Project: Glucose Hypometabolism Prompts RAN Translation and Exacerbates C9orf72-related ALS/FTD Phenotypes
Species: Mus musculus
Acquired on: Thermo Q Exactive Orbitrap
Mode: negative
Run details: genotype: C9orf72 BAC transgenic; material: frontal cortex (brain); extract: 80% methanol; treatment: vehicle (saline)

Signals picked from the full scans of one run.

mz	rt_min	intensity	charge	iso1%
133.014	13.25	1.7e8	1	5
308.992	13.25	2.3e6	1	8
386.969	13.25	1.2e6	1	15
130.087	13.25	6.1e5	-	-
89.024	13.27	5.3e6	1	4
141.017	13.27	1.7e6	-	-
117.019	13.27	7.9e5	-	-
88.004	13.27	5.5e5	-	-
87.009	13.27	4.3e5	-	-
230.991	13.27	4.0e5	1	4
132.975	13.30	5.7e5	1	7
133.055	13.30	5.1e5	1	6
316.954	13.36	3.9e5	1	8
565.048	13.38	2.9e6	1	17
71.014	13.42	7.9e5	1	4
236.988	13.42	6.6e5	-	-
115.004	13.44	1.7e7	1	4
314.965	13.44	1.0e6	1	10
275.089	13.55	4.4e6	1	10
259.022	13.65	2.9e6	1	6
135.030	13.74	4.6e6	-	-
207.015	13.74	1.9e6	1	7
611.145	13.78	2.5e6	1	24
305.069	13.81	1.0e6	2	23
147.030	13.81	4.0e5	-	-
152.986	13.83	4.1e5	-	-
89.024	13.85	5.0e6	-	-
116.072	13.85	4.2e5	-	-
247.057	13.85	3.8e5	1	9
184.986	13.89	4.7e5	1	4
252.924	13.91	5.3e5	-	-
174.947	13.94	5.5e5	-	-
154.975	13.98	3.8e5	-	-
96.970	14.00	1.6e6	-	-
195.992	14.00	7.3e5	1	4
236.023	14.05	2.5e6	1	7
88.004	14.19	5.7e5	-	-
325.065	14.22	3.6e5	1	15
303.083	14.24	2.2e7	1	12
607.174	14.24	4.4e6	1	25
285.073	14.24	4.3e6	1	12
401.060	14.24	3.1e6	1	12
96.970	14.30	1.2e6	-	-
205.035	14.30	1.1e6	1	8
353.004	14.34	2.1e6	1	8
261.073	14.38	6.1e5	1	10
133.014	14.40	4.9e5	-	-
289.068	14.45	9.9e5	1	11
88.988	14.47	1.4e6	1	2
247.057	14.47	6.2e5	1	9
288.950	14.51	8.0e5	-	-
210.972	14.51	6.3e5	-	-
96.960	14.53	1.6e6	-	-
89.024	14.56	4.2e6	-	-
401.051	14.58	1.8e6	1	14
442.017	14.58	8.2e5	-	-
166.975	14.58	7.0e5	1	4
264.943	14.62	6.3e5	1	3
96.960	14.64	5.5e6	-	-
194.927	14.66	3.7e6	-	-
174.937	14.66	1.1e6	-	-
252.915	14.66	1.0e6	-	-
336.016	14.66	5.7e5	1	8
98.956	14.66	3.6e5	-	-
270.925	14.69	2.2e6	-	-
348.903	14.71	7.9e5	1	16
138.971	14.91	1.0e7	1	2
306.077	15.02	6.4e5	1	12
145.098	15.08	1.5e6	1	7
89.024	15.15	4.8e6	-	-
116.072	15.17	4.4e5	-	-
87.009	15.17	4.3e5	-	-
130.087	15.19	6.7e5	1	8
173.009	15.21	8.5e6	1	7
129.019	15.21	2.7e6	1	6
191.020	15.23	5.2e7	1	7
111.009	15.23	2.0e6	1	6
89.024	15.27	4.8e6	-	-
177.040	15.27	2.1e6	-	-
155.002	15.27	1.6e6	-	-
88.004	15.27	5.9e5	-	-
116.072	15.27	4.5e5	-	-
372.971	15.32	9.7e5	1	14
294.993	15.34	8.1e5	-	-
205.035	15.40	1.5e6	1	8
89.024	15.51	4.5e6	-	-
130.087	15.51	6.4e5	-	-
88.004	15.51	5.6e5	-	-
230.530	15.55	1.7e6	2	16
462.067	15.55	1.2e6	1	16
173.104	15.57	2.2e6	1	7
87.009	15.66	4.0e5	-	-
320.978	15.70	3.6e5	1	8
89.024	15.74	4.7e6	-	-
117.019	15.74	8.6e5	-	-
88.004	15.74	5.6e5	1	3
116.072	15.74	4.2e5	-	-
88.004	15.83	5.3e5	-	-
96.970	15.94	6.5e5	-	-
88.004	16.00	5.4e5	-	-
129.019	16.25	2.8e6	1	5
173.009	16.25	1.7e6	1	8
88.004	16.31	5.6e5	-	-
89.024	16.38	4.6e6	-	-
89.024	16.47	4.3e6	-	-
99.006	16.72	5.4e5	-	-
155.002	16.83	1.6e6	-	-
172.958	16.99	1.5e6	-	-
232.979	17.10	4.6e5	-	-
89.024	17.24	4.4e6	-	-
141.017	17.24	4.1e6	1	5
124.040	17.35	4.8e5	-	-
320.062	17.44	8.2e5	1	11
194.906	17.46	1.1e6	-	-
89.024	17.53	4.4e6	-	-
88.004	17.53	5.2e5	-	-
221.025	17.55	9.5e5	-	-
